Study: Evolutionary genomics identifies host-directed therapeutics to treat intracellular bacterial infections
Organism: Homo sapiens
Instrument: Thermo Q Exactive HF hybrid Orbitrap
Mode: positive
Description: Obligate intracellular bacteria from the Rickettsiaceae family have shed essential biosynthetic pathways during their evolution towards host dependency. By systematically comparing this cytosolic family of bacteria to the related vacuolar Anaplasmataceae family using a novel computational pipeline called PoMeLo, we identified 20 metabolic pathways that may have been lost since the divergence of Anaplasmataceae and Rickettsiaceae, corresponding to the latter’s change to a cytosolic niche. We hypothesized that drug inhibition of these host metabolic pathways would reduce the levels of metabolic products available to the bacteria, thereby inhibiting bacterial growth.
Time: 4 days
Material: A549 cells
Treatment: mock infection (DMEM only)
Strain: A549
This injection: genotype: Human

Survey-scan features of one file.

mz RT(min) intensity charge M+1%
112.9667 1.02 2.1e6 - -
212.0740 1.02 2.0e6 - -
111.9683 1.02 1.7e6 - -
210.0583 1.02 8.2e5 - -
114.9670 1.02 7.4e5 - -
114.9642 1.02 5.9e5 - -
363.8006 1.02 5.4e5 - -
155.9741 1.02 4.4e5 - -
219.1741 1.02 3.9e5 - -
235.1690 1.02 2.9e5 - -
223.9882 1.02 2.8e6 - -
233.9147 1.02 2.7e6 - -
130.9665 1.02 2.0e6 - -
96.9719 1.02 1.5e6 - -
118.0862 1.02 1.3e6 - -
195.9933 1.02 1.1e6 - -
111.0916 1.02 1.1e6 - -
130.1589 1.02 8.7e5 - -
116.1069 1.02 8.3e5 - -
199.9751 1.02 7.6e5 - -
182.9617 1.02 6.9e5 - -
115.0866 1.02 5.3e5 - -
237.9110 1.02 5.2e5 - -
313.9286 1.02 4.0e5 - -
117.9797 1.02 2.7e5 - -
236.0733 1.02 2.6e5 - -
95.9734 1.03 1.6e6 - -
72.0808 1.03 1.0e6 - -
149.0233 1.03 6.1e5 - -
104.9589 1.03 3.5e5 - -
100.9569 1.03 2.3e5 - -
235.9130 1.04 1.9e6 - -
98.9614 1.04 6.2e5 - -
158.9977 1.04 2.6e5 - -
211.0964 1.05 2.8e6 - -
364.7974 1.05 2.1e6 - -
184.1695 1.05 2.0e6 - -
145.9791 1.05 2.0e6 - -
142.9590 1.05 1.9e6 - -
327.9179 1.05 1.8e6 - -
357.8230 1.05 1.7e6 - -
441.0406 1.05 1.6e6 - -
145.9542 1.05 1.6e6 - -
72.9371 1.05 1.5e6 - -
128.9507 1.05 1.5e6 - -
204.1019 1.05 1.4e6 - -
142.9912 1.05 1.3e6 - -
332.9108 1.05 1.3e6 - -
131.1067 1.05 1.3e6 - -
303.9039 1.05 1.3e6 - -
172.1332 1.05 1.2e6 - -
336.8026 1.05 1.2e6 - -
162.0759 1.05 1.1e6 - -
582.6572 1.05 9.7e5 - -
366.7979 1.05 9.6e5 - -
274.1649 1.05 9.6e5 - -
100.9321 1.05 8.9e5 - -
157.9738 1.05 8.6e5 - -
503.7535 1.05 8.1e5 1 50
219.1164 1.05 7.9e5 - -
146.9734 1.05 7.6e5 - -
409.8199 1.05 7.4e5 - -
272.1492 1.05 7.0e5 - -
116.0818 1.05 6.9e5 - -
403.8287 1.05 6.7e5 - -
165.1023 1.05 6.7e5 - -
158.1539 1.05 6.5e5 - -
169.0858 1.05 6.1e5 - -
651.6792 1.05 6.0e5 - -
462.7268 1.05 5.9e5 - -
623.6839 1.05 5.9e5 - -
161.9695 1.05 5.8e5 - -
179.1178 1.05 5.8e5 - -
150.0912 1.05 5.7e5 - -
300.9204 1.05 5.6e5 - -
408.7871 1.05 5.6e5 - -
143.9808 1.05 5.5e5 - -
105.0336 1.05 5.2e5 - -
222.0119 1.05 5.2e5 - -
197.1536 1.05 5.1e5 - -
392.7923 1.05 5.0e5 - -
144.1382 1.05 5.0e5 - -
248.1491 1.05 4.6e5 - -
82.2274 1.05 4.4e5 - -
362.8023 1.05 4.2e5 - -
124.0869 1.05 4.0e5 - -
136.0757 1.05 3.9e5 - -
197.0008 1.05 3.8e5 - -
71.9709 1.05 3.7e5 - -
437.7963 1.05 3.6e5 - -
437.8145 1.05 3.6e5 - -
302.1961 1.05 3.6e5 - -
109.0648 1.05 3.5e5 - -
368.7932 1.05 3.3e5 - -
146.9483 1.05 3.2e5 - -
147.0138 1.05 3.1e5 - -
341.9234 1.05 3.1e5 - -
309.8951 1.05 3.1e5 - -
163.9647 1.05 3.0e5 - -
71.9721 1.05 2.9e5 - -
127.9677 1.05 2.9e5 - -
304.9158 1.05 2.8e5 - -
88.9320 1.05 2.6e5 - -
82.2289 1.05 2.6e5 - -
653.6801 1.05 2.6e5 - -
253.1796 1.05 2.5e5 - -
433.8188 1.05 2.8e6 1 15
161.0743 1.05 2.6e6 - -
249.1695 1.05 2.4e6 1 17
264.0224 1.05 1.0e6 - -
538.7226 1.05 1.0e6 - -
291.8843 1.05 1.0e6 - -
400.8450 1.05 1.0e6 - -
260.1495 1.05 8.4e5 - -
240.1804 1.05 8.1e5 - -
107.0703 1.05 6.6e5 - -
185.9832 1.05 6.1e5 - -
377.8290 1.05 5.4e5 - -
234.1337 1.05 5.2e5 - -
266.0205 1.05 5.1e5 - -
96.9612 1.05 4.8e5 - -
579.7495 1.05 4.7e5 - -
88.0215 1.05 4.6e5 - -
288.1804 1.05 4.1e5 - -
111.5197 1.05 2.8e5 - -
111.5213 1.05 2.7e5 - -
98.5099 1.05 2.6e5 - -
512.7276 1.05 2.5e5 - -
187.9808 1.05 2.5e5 - -
266.1961 1.06 2.0e6 - -
180.1594 1.06 1.5e6 - -
196.0480 1.06 9.3e5 - -
231.1589 1.06 5.8e5 - -
125.9722 1.06 5.8e5 - -
109.5216 1.06 5.2e5 - -
163.9905 1.06 4.6e5 - -
432.2379 1.06 4.2e5 - -
432.8220 1.06 3.8e5 - -
536.7269 1.06 3.2e5 - -
202.9962 1.06 3.1e5 - -
110.5184 1.06 2.9e5 - -
238.1647 1.06 2.9e5 - -
191.1251 1.06 2.9e5 - -
177.0691 1.07 1.7e6 - -
61.0398 1.07 1.3e6 - -
431.8236 1.07 5.0e5 - -
255.1589 1.07 4.4e5 - -
165.0312 1.07 3.8e5 - -
264.1805 1.07 3.7e5 - -
272.1855 1.07 3.6e5 - -
314.1466 1.07 2.8e5 - -
80.0495 1.07 1.5e6 - -
144.1018 1.07 7.4e5 - -
302.9164 1.07 3.9e5 - -
282.1909 1.07 2.9e5 - -
169.9772 1.08 1.8e6 - -
110.5218 1.08 1.7e6 - -
279.0932 1.08 1.5e6 - -
109.0224 1.08 1.4e6 - -
449.8139 1.08 1.4e6 1 16
137.0000 1.08 1.4e6 - -
129.9586 1.08 1.1e6 - -
112.0179 1.08 1.1e6 - -
73.0648 1.08 9.4e5 - -
204.1133 1.08 6.2e5 - -
137.9875 1.08 5.2e5 - -
122.0600 1.08 4.9e5 - -
166.1438 1.08 4.3e5 - -
303.9658 1.08 4.1e5 - -
111.9844 1.08 3.9e5 - -
114.0662 1.08 3.6e5 - -
176.1104 1.08 3.5e5 - -
310.2221 1.08 3.2e5 - -
152.9948 1.08 3.1e5 - -
260.1856 1.08 2.9e5 - -
173.1284 1.08 2.8e5 - -
308.2067 1.08 2.7e5 - -
243.1590 1.08 2.4e5 - -
149.1172 1.09 2.3e6 - -
218.1386 1.09 1.1e6 - -
202.1800 1.09 1.1e6 - -
181.0145 1.09 7.2e5 - -
115.0754 1.09 7.0e5 - -
169.0682 1.09 4.7e5 - -
182.0221 1.09 4.3e5 - -
139.9957 1.09 3.8e5 - -
183.0008 1.09 3.0e5 - -
403.1348 1.09 2.9e5 - -
426.7978 1.09 2.5e5 - -
225.1483 1.09 2.3e5 - -
183.1015 1.10 2.3e6 1 11
384.2953 1.10 7.9e5 - -
123.0804 1.10 6.5e5 - -
201.1122 1.10 6.1e5 - -
214.1800 1.10 4.8e5 - -
266.1598 1.10 4.2e5 - -
332.2066 1.10 3.4e5 - -
216.0951 1.10 3.0e5 - -
165.0910 1.10 2.3e5 - -
173.1648 1.10 1.4e6 - -
200.1643 1.10 1.1e6 - -
341.8928 1.10 1.1e6 - -
208.1542 1.10 1.0e6 - -
228.0074 1.10 8.0e5 - -
337.1247 1.10 6.8e5 - -
309.0895 1.10 4.4e5 - -
201.0802 1.10 3.7e5 - -
300.8663 1.10 3.5e5 - -
282.0784 1.10 3.4e5 - -
195.9626 1.10 3.4e5 - -
133.0859 1.10 2.8e5 - -
320.2067 1.10 2.7e5 - -
251.1276 1.10 2.4e5 - -
307.2112 1.10 2.3e5 - -
369.3513 1.11 2.1e6 1 31
178.0354 1.11 1.9e6 - -
220.1331 1.11 1.2e6 - -
262.1647 1.11 9.4e5 - -
221.1020 1.11 5.0e5 - -
245.1383 1.11 3.4e5 - -
644.3173 1.11 2.9e5 - -
226.2164 1.11 2.6e5 - -
211.1327 1.11 1.2e6 1 12
238.1284 1.11 1.1e6 - -
229.1434 1.11 7.8e5 - -
246.1699 1.11 6.7e5 - -
227.1276 1.11 5.6e5 - -
263.1123 1.11 5.3e5 - -
205.0640 1.11 3.9e5 - -
179.0638 1.11 3.8e5 - -
247.1539 1.11 2.9e5 - -
334.1859 1.11 2.9e5 - -
268.0629 1.12 1.4e6 - -
280.1390 1.12 1.2e6 - -
282.1546 1.12 9.3e5 - -
109.0761 1.12 8.7e5 - -
169.0858 1.12 6.2e5 - -
194.0965 1.12 3.5e5 - -
224.1493 1.12 3.2e5 - -
175.1328 1.12 3.1e5 - -
254.1960 1.12 2.8e5 - -
169.1223 1.12 2.6e5 - -
172.0968 1.12 2.3e5 - -
156.1383 1.13 1.4e6 - -
62.7952 1.13 7.8e5 - -
276.1441 1.13 5.8e5 - -
62.7963 1.13 4.9e5 - -
216.1958 1.13 4.3e5 - -
399.9772 1.13 2.9e5 - -
235.1538 1.13 2.7e5 - -
233.1746 1.13 2.6e5 - -
295.0736 1.13 2.3e5 - -
191.0848 1.13 2.4e6 - -
227.1640 1.13 9.5e5 - -
146.0270 1.13 8.9e5 - -
324.1651 1.13 8.1e5 - -
413.9930 1.13 6.9e5 - -
210.1336 1.13 5.6e5 - -
258.1699 1.13 5.6e5 - -
241.1430 1.13 5.3e5 - -
193.1072 1.13 4.5e5 - -
155.0526 1.13 4.2e5 - -
215.1274 1.13 4.0e5 - -
85.3185 1.13 3.8e5 - -
232.1542 1.13 3.6e5 - -
252.1808 1.13 3.4e5 - -
436.2258 1.13 3.4e5 - -
262.2013 1.13 3.2e5 - -
148.0791 1.13 3.0e5 - -
280.0630 1.13 3.0e5 - -
196.1589 1.13 2.9e5 - -
111.0202 1.14 2.2e6 - -
152.1281 1.14 2.0e6 - -
196.1179 1.14 1.6e6 - -
278.1597 1.14 1.6e6 - -
252.1441 1.14 9.2e5 - -
324.2016 1.14 8.7e5 - -
235.0262 1.14 6.2e5 - -
87.0441 1.14 5.4e5 - -
151.0965 1.14 4.6e5 - -
111.0805 1.14 2.9e5 - -
77.0390 1.14 2.6e5 - -
235.1175 1.14 2.5e5 - -
73.0648 1.15 1.1e6 - -
89.0597 1.15 1.0e6 - -
298.2225 1.15 2.7e5 - -
254.1597 1.16 1.7e6 - -
237.1331 1.16 8.9e5 - -
109.1012 1.16 7.9e5 - -
130.0863 1.16 6.8e5 - -
97.0648 1.16 6.4e5 - -
254.0473 1.16 6.0e5 - -
370.2585 1.16 5.1e5 - -
199.1692 1.16 4.3e5 - -
200.0198 1.16 3.7e5 - -
229.0641 1.16 3.7e5 - -
70.0652 1.16 3.1e5 - -
290.1596 1.16 2.5e6 1 17
223.1175 1.16 1.8e6 - -
186.1488 1.16 1.2e6 - -
218.1386 1.16 1.1e6 - -
336.2014 1.16 1.0e6 1 17
195.1227 1.16 9.2e5 - -
182.9927 1.16 8.0e5 - -
133.0859 1.16 6.3e5 - -
155.1066 1.16 5.4e5 - -
281.0582 1.16 3.6e5 - -
188.1644 1.16 2.8e5 - -
110.5218 1.17 1.2e6 - -
180.0218 1.17 9.9e5 - -
141.0910 1.17 5.0e5 - -
292.1752 1.17 4.9e5 - -
298.1856 1.17 4.0e5 - -
182.9387 1.17 3.2e5 - -
137.9984 1.17 2.7e5 - -
197.1172 1.17 2.6e5 - -
385.9617 1.17 2.6e5 - -
223.1539 1.18 2.4e6 1 10
74.0964 1.18 2.4e6 - -
240.1804 1.18 2.2e6 - -
145.0971 1.18 1.3e6 - -
151.0324 1.18 8.3e5 - -
376.1892 1.18 7.3e5 - -
295.2113 1.18 6.0e5 - -
312.2376 1.18 5.0e5 - -
192.1381 1.18 4.4e5 - -
474.8457 1.18 3.7e5 - -
318.1909 1.18 3.3e5 - -
267.1437 1.18 3.3e5 - -
222.0163 1.18 3.0e5 - -
170.9850 1.18 3.0e5 - -
537.5351 1.18 2.9e5 - -
274.1283 1.18 2.9e5 - -
159.1015 1.18 2.7e5 - -
159.1127 1.18 2.3e5 - -
284.1702 1.18 2.5e6 1 13
200.1280 1.18 1.9e6 1 10
277.1215 1.18 4.7e5 - -
201.9910 1.18 4.0e5 - -
299.9124 1.18 3.9e5 - -
144.9888 1.18 3.5e5 - -
199.1805 1.18 3.2e5 - -
268.1754 1.18 3.2e5 - -
447.8184 1.18 2.9e5 - -
154.1225 1.18 2.8e5 - -
136.0757 1.18 2.5e5 - -
120.0556 1.18 2.5e5 - -
261.0724 1.19 4.6e5 - -
207.9963 1.19 3.3e5 - -
214.1010 1.19 2.9e5 - -
304.1753 1.19 1.0e6 1 14
191.1640 1.19 6.6e5 - -
139.9986 1.19 5.9e5 - -
204.1230 1.19 5.2e5 - -
240.0316 1.19 4.0e5 - -
178.1074 1.19 2.7e5 - -
128.1070 1.20 2.2e6 1 7
404.9464 1.20 1.9e6 - -
363.9199 1.20 8.9e5 - -
236.1491 1.20 4.3e5 - -
217.9900 1.20 4.2e5 - -
172.9563 1.20 4.0e5 - -
125.0597 1.20 3.9e5 - -
254.1961 1.20 3.6e5 - -
195.0877 1.20 3.0e5 - -
436.2540 1.20 2.7e5 - -
131.0702 1.20 2.6e5 - -
282.0421 1.20 2.5e5 - -
117.0910 1.21 2.1e6 - -
328.1965 1.21 1.5e6 - -
144.1383 1.21 1.3e6 - -
210.1335 1.21 1.1e6 - -
371.9461 1.21 7.5e5 - -
175.1329 1.21 6.7e5 - -
226.0165 1.21 6.6e5 - -
284.2065 1.21 3.5e5 - -
214.1438 1.21 3.0e5 - -
256.1544 1.21 2.6e5 - -
267.0425 1.22 9.0e5 - -
234.0971 1.22 8.4e5 - -
216.1957 1.22 6.4e5 - -
117.1022 1.22 5.0e5 - -
276.1804 1.22 4.2e5 - -
222.1335 1.22 3.3e5 - -
196.1802 1.22 3.3e5 - -
350.2170 1.22 3.0e5 - -
362.2533 1.22 2.8e5 - -
99.0135 1.22 2.7e5 - -
131.5335 1.22 2.3e5 - -
165.1121 1.22 2.0e6 - -
390.0600 1.22 3.6e5 - -
231.1051 1.22 2.9e5 - -
182.1387 1.23 6.9e5 - -
103.0753 1.23 3.4e5 - -
254.1596 1.24 1.4e6 - -
195.1238 1.24 1.2e6 - -
372.2226 1.24 7.5e5 - -
160.1332 1.24 7.3e5 - -
324.2014 1.24 5.2e5 - -
217.1798 1.24 4.6e5 - -
